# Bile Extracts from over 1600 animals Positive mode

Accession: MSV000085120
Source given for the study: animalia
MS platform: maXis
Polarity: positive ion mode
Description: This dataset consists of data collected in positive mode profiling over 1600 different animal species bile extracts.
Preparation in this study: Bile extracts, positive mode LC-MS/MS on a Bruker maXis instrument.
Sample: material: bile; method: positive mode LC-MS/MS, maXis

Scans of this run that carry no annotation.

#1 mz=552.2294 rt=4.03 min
#mass/charge, I
109.062, 3.98
109.098, 3.92
133.102, 4.54
145.103, 3.98
148.007, 10.40
148.115, 4.38
150.134, 4.03
153.038, 4.66
161.098, 4.03
173.135, 3.81
184.066, 4.54
187.084, 3.81
190.076, 4.49
211.148, 4.03
227.114, 4.38
239.178, 4.43
241.180, 4.15
249.164, 5.80
279.212, 4.26
295.209, 5.68
298.123, 3.92
379.311, 4.89
397.303, 4.77
398.312, 6.08
415.290, 4.83
508.998, 3.98
534.178, 4.60
534.216, 14.55
535.229, 9.77
536.174, 3.98
536.261, 5.06
552.231, 100.00

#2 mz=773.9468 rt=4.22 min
#mass/charge, I
319.241, 2.65
337.250, 14.67
338.255, 4.35
462.265, 100.00
463.269, 29.10
464.266, 8.94
480.276, 43.41
481.281, 12.62
482.279, 4.06
498.286, 27.59
499.291, 8.75
500.287, 2.57
516.297, 10.61
517.301, 3.21

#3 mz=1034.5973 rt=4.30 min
#mass/charge, I
337.251, 13.39
338.255, 3.42
462.265, 100.00
463.269, 31.98
464.266, 9.57
465.269, 2.14
480.276, 46.78
481.278, 15.30
482.277, 4.68
498.286, 29.20
499.290, 9.09
500.286, 3.15
516.297, 9.96
517.302, 3.01
1031.598, 3.15
1032.600, 2.22

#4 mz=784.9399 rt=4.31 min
#mass/charge, I
126.023, 2.14
227.138, 2.10
319.244, 4.31
337.189, 2.46
337.253, 12.01
338.255, 6.90
352.147, 2.39
395.254, 3.43
413.272, 6.40
462.123, 2.76
462.174, 2.96
462.266, 100.00
463.266, 27.10
464.276, 9.85
480.278, 31.15
481.282, 15.36
482.268, 3.50
484.243, 4.40
498.288, 21.07
499.289, 8.21
502.261, 7.85
516.294, 6.49
517.294, 2.39
520.182, 2.17
520.270, 28.20
521.277, 7.11
538.281, 90.04
539.286, 27.78
540.272, 10.35
541.280, 2.75

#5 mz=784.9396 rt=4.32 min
#mass/charge, I
126.028, 3.86
208.069, 4.72
243.171, 3.53
337.254, 18.23
338.254, 10.05
341.231, 3.81
352.142, 3.81
375.220, 3.74
395.254, 5.62
413.277, 5.25
414.262, 3.32
462.264, 100.00
463.182, 4.06
463.271, 33.64
464.223, 3.65
464.262, 11.69
465.267, 4.56
480.270, 41.70
481.281, 12.19
482.270, 4.31
484.247, 9.11
498.216, 4.23
498.285, 17.64
499.277, 3.94
499.310, 4.97
502.254, 7.76
516.289, 6.60
520.267, 24.08
521.269, 13.09
538.179, 10.38
538.277, 73.14
539.214, 4.23
539.284, 24.26
540.295, 10.17
554.214, 4.51
554.265, 4.27

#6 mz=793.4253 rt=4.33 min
#mass/charge, I
126.016, 3.81
148.009, 4.87
159.096, 3.90
199.152, 4.64
319.240, 6.17
337.253, 14.38
338.259, 10.53
366.167, 3.81
395.259, 4.27
408.238, 5.66
413.258, 5.66
462.263, 100.00
463.277, 20.69
464.275, 11.09
465.277, 5.75
480.204, 5.85
480.280, 37.30
481.275, 13.65
482.287, 4.64
484.248, 3.76
498.290, 14.53
499.299, 12.07
500.221, 11.00
502.200, 6.96
502.275, 5.34
516.280, 10.91
518.227, 3.94
520.264, 16.71
538.277, 44.78
539.222, 4.18
539.286, 17.21
554.190, 5.34
554.241, 11.83
560.237, 11.09
561.266, 3.81
644.001, 3.90

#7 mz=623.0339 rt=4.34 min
#mass/charge, I
125.992, 3.97
269.933, 4.52
274.934, 3.32
287.951, 4.27
289.940, 8.76
290.927, 5.47
291.937, 4.26
292.925, 3.80
309.950, 3.60
311.944, 3.83
329.958, 3.95
331.955, 15.43
333.948, 3.25
349.963, 3.79
351.960, 10.79
352.947, 4.35
353.959, 5.24
373.964, 4.18
393.969, 24.79
395.968, 4.90
413.977, 16.08
415.972, 15.81
455.987, 24.77
457.981, 7.26
475.994, 26.99
477.989, 46.37
478.987, 5.74
494.002, 3.41
540.006, 100.00
541.007, 12.65
558.017, 34.83
559.024, 4.58
623.032, 84.87

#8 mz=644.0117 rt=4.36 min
#mass/charge, I
114.064, 4.55
128.069, 4.55
144.101, 5.02
145.063, 6.36
159.072, 4.95
159.121, 4.95
174.957, 4.75
184.073, 5.69
191.959, 4.95
193.126, 4.49
213.964, 5.82
227.174, 6.70
283.248, 5.49
320.250, 7.23
337.246, 6.09
463.261, 5.15
494.169, 5.62
504.048, 4.95
554.246, 100.00
555.250, 25.29
556.237, 10.44
557.256, 4.49
560.262, 5.55
572.259, 13.53
573.240, 4.49
640.172, 4.49

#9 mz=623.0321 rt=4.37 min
#mass/charge, I
125.991, 3.39
168.001, 3.43
204.974, 3.94
267.943, 3.99
269.937, 5.95
287.950, 4.71
289.944, 9.03
290.927, 5.29
291.940, 3.84
309.955, 3.60
329.955, 3.58
331.954, 14.59
333.948, 4.56
349.965, 4.64
351.957, 9.85
353.952, 6.43
354.938, 3.31
373.961, 5.23
393.970, 26.85
395.968, 5.78
411.977, 4.28
413.975, 13.59
415.973, 14.05
455.986, 21.79
457.985, 6.51
475.993, 24.83
477.989, 40.01
478.981, 5.49
540.007, 100.00
541.010, 10.78
558.016, 34.37
559.019, 3.42
623.033, 85.23

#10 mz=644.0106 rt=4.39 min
#mass/charge, I
128.066, 5.71
184.128, 5.80
187.149, 10.85
190.959, 6.46
243.980, 5.88
311.138, 5.55
416.197, 7.20
462.277, 11.51
517.993, 5.63
527.177, 5.88
537.239, 5.71
538.217, 6.29
552.158, 7.95
552.224, 7.70
554.240, 100.00
555.201, 8.61
555.238, 18.71
563.062, 5.63
572.253, 14.65
572.297, 9.36
583.187, 6.87
587.392, 5.71

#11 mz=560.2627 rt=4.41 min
#mass/charge, I
137.108, 5.98
157.111, 6.41
177.132, 7.43
199.023, 6.35
253.185, 11.25
257.197, 8.94
319.225, 7.21
321.266, 8.00
337.247, 15.14
338.259, 10.02
367.278, 6.56
385.302, 6.35
409.242, 7.86
410.155, 5.77
437.216, 6.20
462.264, 7.57
463.262, 5.77
464.289, 12.12
471.175, 12.62
477.308, 21.34
478.291, 5.91
478.324, 8.94
481.280, 5.77
489.186, 5.77
506.197, 6.41
506.240, 6.13
524.213, 6.06
524.248, 12.12
525.243, 8.15
536.236, 5.98
537.238, 10.96
542.249, 5.84
555.243, 7.57
557.270, 5.84
558.237, 7.57
560.259, 100.00

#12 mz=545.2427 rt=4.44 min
#mass/charge, I
133.092, 2.84
137.053, 3.96
137.133, 2.84
145.057, 4.35
145.105, 3.59
147.119, 4.32
157.106, 3.96
159.120, 4.96
166.083, 3.41
167.128, 3.23
175.105, 2.73
187.150, 2.70
201.167, 2.91
231.159, 2.80
255.170, 3.52
255.214, 5.36
257.223, 2.95
337.265, 4.28
357.240, 3.02
391.210, 2.62
415.321, 4.32
445.298, 3.20
447.270, 100.00
448.222, 7.95
448.272, 31.40
449.257, 3.49
449.304, 4.10
462.183, 2.80
465.278, 14.27
466.291, 6.83
473.127, 2.95
486.140, 2.88
500.249, 2.98
536.242, 3.13
542.247, 5.04
543.263, 5.68

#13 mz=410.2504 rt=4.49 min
#mass/charge, I
115.077, 3.98
185.131, 4.21
192.157, 3.98
199.152, 4.15
208.969, 5.91
222.152, 4.03
227.175, 4.97
231.943, 5.73
233.049, 3.92
252.202, 3.98
299.050, 5.09
331.225, 5.20
335.218, 20.06
336.230, 4.74
352.160, 4.62
353.162, 4.33
353.231, 22.57
363.244, 4.21
376.248, 4.21
408.270, 4.09
410.251, 100.00

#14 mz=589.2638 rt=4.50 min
#mass/charge, I
287.152, 3.11
491.167, 4.85
491.295, 100.00
492.219, 3.82
492.298, 33.11
493.213, 2.36
493.306, 3.03
509.296, 12.44
510.311, 5.96
552.224, 2.04
587.192, 2.00
587.252, 7.10

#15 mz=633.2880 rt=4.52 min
#mass/charge, I
535.324, 100.00
536.219, 2.40
536.323, 26.88
537.325, 5.27
553.334, 22.96
554.209, 2.34
554.329, 6.73

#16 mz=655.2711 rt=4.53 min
#mass/charge, I
133.069, 3.56
133.086, 6.90
133.102, 4.63
142.918, 3.25
147.073, 5.16
149.097, 3.20
175.119, 9.03
176.114, 3.83
177.105, 4.67
193.129, 3.56
201.123, 3.52
231.175, 9.52
233.168, 6.05
245.088, 3.87
257.187, 3.78
266.131, 3.25
275.202, 17.66
276.206, 3.92
294.159, 3.34
297.088, 3.47
432.168, 4.76
433.224, 3.42
433.281, 4.58
434.245, 5.11
483.207, 3.29
521.296, 3.52
535.237, 9.21
535.325, 83.40
536.174, 4.27
536.329, 18.10
537.318, 5.92
554.229, 7.16
555.249, 4.58
557.284, 3.38
591.189, 4.32
655.272, 100.00

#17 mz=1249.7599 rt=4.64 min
#mass/charge, I
464.283, 100.00
465.283, 29.42
466.289, 8.78
482.156, 2.09
482.293, 77.83
483.296, 23.52
484.291, 6.99
485.291, 2.14
500.304, 41.63
501.307, 14.40
502.294, 3.82
522.282, 2.15
981.598, 4.85
982.609, 2.67
999.607, 57.42
1000.610, 29.49
1001.611, 16.77
1002.605, 6.32

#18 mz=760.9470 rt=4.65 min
#mass/charge, I
148.004, 2.38
339.270, 3.76
464.282, 100.00
465.285, 29.59
466.282, 9.59
467.283, 2.44
482.290, 13.11
483.303, 3.66
486.266, 23.16
487.270, 7.09
488.255, 2.53
500.296, 2.60
504.278, 25.37
505.276, 7.39
506.279, 2.21
522.286, 55.32
523.286, 16.00
524.285, 4.75

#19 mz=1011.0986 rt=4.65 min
#mass/charge, I
462.266, 2.87
464.282, 100.00
465.285, 28.71
466.284, 10.05
467.291, 2.53
480.283, 3.80
482.291, 42.65
483.294, 14.18
484.289, 4.78
486.262, 2.52
498.291, 2.84
500.302, 15.99
501.308, 6.77
504.275, 12.27
505.278, 4.11
516.302, 2.71
522.284, 82.67
523.213, 3.48
523.291, 28.44
524.284, 7.32
525.289, 2.72
999.615, 6.14
1000.612, 4.70
1001.592, 2.24

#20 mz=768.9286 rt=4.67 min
#mass/charge, I
149.130, 2.39
175.148, 2.01
201.164, 2.38
208.065, 4.30
215.176, 2.25
288.133, 2.31
302.127, 2.35
321.267, 2.28
339.265, 4.64
340.274, 3.56
464.280, 100.00
465.281, 28.88
466.280, 12.37
482.286, 7.08
483.302, 2.60
486.268, 7.07
487.271, 2.46
502.232, 7.30
503.240, 2.29
504.273, 9.74
505.281, 3.60
520.239, 2.62
522.289, 29.96
523.294, 6.45
524.293, 2.71

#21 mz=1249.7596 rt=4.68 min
#mass/charge, I
464.107, 2.50
464.144, 3.93
464.180, 4.05
464.282, 100.00
465.284, 26.88
466.288, 5.38
467.284, 4.63
482.290, 69.92
483.227, 3.25
483.294, 20.80
484.221, 2.11
484.283, 8.22
500.208, 4.03
500.306, 59.33
501.187, 2.01
501.310, 18.73
502.229, 2.29
502.291, 3.49
522.285, 4.96
523.270, 2.55
524.294, 2.18
981.574, 6.48
982.599, 3.84
999.391, 4.03
999.608, 48.78
1000.477, 4.38
1000.603, 21.92
1001.508, 2.93
1001.606, 15.98
1002.587, 4.75
1005.614, 2.01
1021.585, 2.36
1022.596, 3.00

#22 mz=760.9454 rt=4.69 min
#mass/charge, I
126.023, 3.00
148.007, 4.56
201.166, 2.47
208.059, 3.02
339.263, 4.03
464.119, 2.33
464.280, 100.00
465.283, 27.10
466.263, 4.99
482.293, 12.57
483.298, 2.57
486.263, 19.01
487.266, 3.79
488.257, 2.44
500.290, 2.92
504.271, 21.51
505.285, 4.95
506.251, 2.72
506.269, 3.11
522.155, 2.00
522.285, 57.76
523.288, 13.26
524.286, 6.22

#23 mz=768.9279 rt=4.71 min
#mass/charge, I
126.022, 9.90
129.094, 5.02
149.136, 5.22
186.068, 4.67
201.168, 11.20
208.069, 6.19
216.178, 7.15
229.137, 5.84
295.248, 4.95
328.169, 5.70
339.260, 8.59
357.287, 5.50
377.221, 4.61
431.228, 5.64
431.318, 4.88
462.268, 5.50
464.282, 100.00
465.289, 28.05
466.280, 22.89
480.285, 5.36
482.299, 12.51
486.255, 9.42
487.233, 5.50
502.176, 8.80
502.228, 7.97
504.268, 16.28
505.259, 7.70
516.274, 4.67
522.287, 47.78
523.283, 7.90
538.193, 5.50
538.231, 4.61
538.284, 5.91
544.268, 12.99
545.268, 4.81
686.426, 4.61

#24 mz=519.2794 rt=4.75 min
#mass/charge, I
126.021, 7.48
135.116, 3.90
147.117, 2.81
148.003, 54.35
161.133, 3.95
175.150, 4.17
189.168, 3.01
199.019, 6.89
201.164, 4.78
208.065, 8.48
211.148, 2.93
215.181, 8.21
217.030, 6.75
227.178, 3.16
229.154, 5.42
243.209, 3.10
302.142, 4.05
321.256, 5.51
339.269, 19.78
340.273, 7.23
354.174, 3.90
361.251, 6.16
379.253, 3.26
385.311, 3.06
397.270, 26.51
462.263, 2.96
464.282, 100.00
465.283, 33.79
466.280, 10.45
482.292, 3.96
486.263, 63.96
487.267, 5.93
502.230, 18.90
503.233, 6.61
504.269, 33.62
505.279, 2.81

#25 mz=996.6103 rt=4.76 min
#mass/charge, I
339.267, 3.74
464.281, 100.00
465.285, 23.55
466.283, 4.19
482.291, 17.31
483.296, 3.82
500.302, 14.15
501.305, 3.20

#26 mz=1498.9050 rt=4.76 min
#mass/charge, I
464.193, 3.10
464.280, 37.55
465.283, 10.77
466.275, 2.54
482.290, 40.58
483.297, 10.97
484.283, 3.40
500.302, 100.00
501.308, 30.13
502.303, 10.22
999.609, 53.47
1000.610, 31.08
1001.608, 15.66
1002.621, 4.46

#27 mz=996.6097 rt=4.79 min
#mass/charge, I
339.265, 3.77
464.281, 100.00
465.285, 20.40
466.285, 3.49
482.291, 16.85
483.295, 4.03
500.302, 12.82
501.305, 2.94

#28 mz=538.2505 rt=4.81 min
#mass/charge, I
133.099, 2.19
148.001, 5.73
159.111, 1.72
161.130, 1.80
190.959, 1.65
201.159, 2.67
215.177, 1.99
241.195, 2.28
253.194, 4.52
255.207, 2.83
359.257, 1.67
376.205, 1.71
399.303, 3.74
399.335, 3.54
400.331, 2.06
401.331, 3.81
441.304, 3.96
459.306, 9.16
460.262, 2.19
475.340, 1.83
480.277, 1.67
484.228, 1.85
486.262, 3.63
502.229, 10.36
503.220, 3.06
518.184, 1.97
518.220, 2.22
519.241, 2.65
520.243, 25.37
521.184, 2.92
521.251, 5.14
522.198, 2.06
522.243, 2.65
523.211, 1.80
524.251, 1.67
538.250, 100.00

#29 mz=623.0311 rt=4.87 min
#mass/charge, I
245.938, 4.04
248.981, 3.61
287.947, 3.37
289.944, 7.85
290.924, 3.80
291.938, 3.90
329.954, 4.22
331.954, 12.29
351.959, 7.14
353.955, 4.22
373.965, 3.72
393.969, 21.49
395.967, 3.71
413.977, 12.45
415.971, 12.00
455.988, 16.99
457.986, 5.45
475.993, 19.57
477.989, 38.99
478.984, 5.34
540.005, 100.00
541.006, 12.56
558.016, 34.98
559.020, 3.39
623.032, 90.06

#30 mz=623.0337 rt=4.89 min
#mass/charge, I
125.992, 4.59
204.976, 3.80
269.936, 5.24
274.932, 3.68
287.945, 4.16
289.945, 9.50
290.926, 4.90
291.940, 4.55
309.954, 4.32
311.949, 3.82
329.955, 5.33
331.951, 14.24
333.946, 3.89
349.961, 3.44
351.961, 10.05
352.943, 4.58
353.957, 6.54
373.964, 3.84
391.979, 5.05
393.970, 27.27
395.968, 3.61
411.982, 3.52
413.975, 16.11
414.962, 4.41
415.974, 14.54
455.987, 21.23
457.982, 6.30
475.994, 22.49
477.989, 45.02
478.986, 4.40
496.003, 3.61
540.006, 100.00
541.010, 12.90
558.017, 37.62
559.021, 5.08
623.034, 96.95
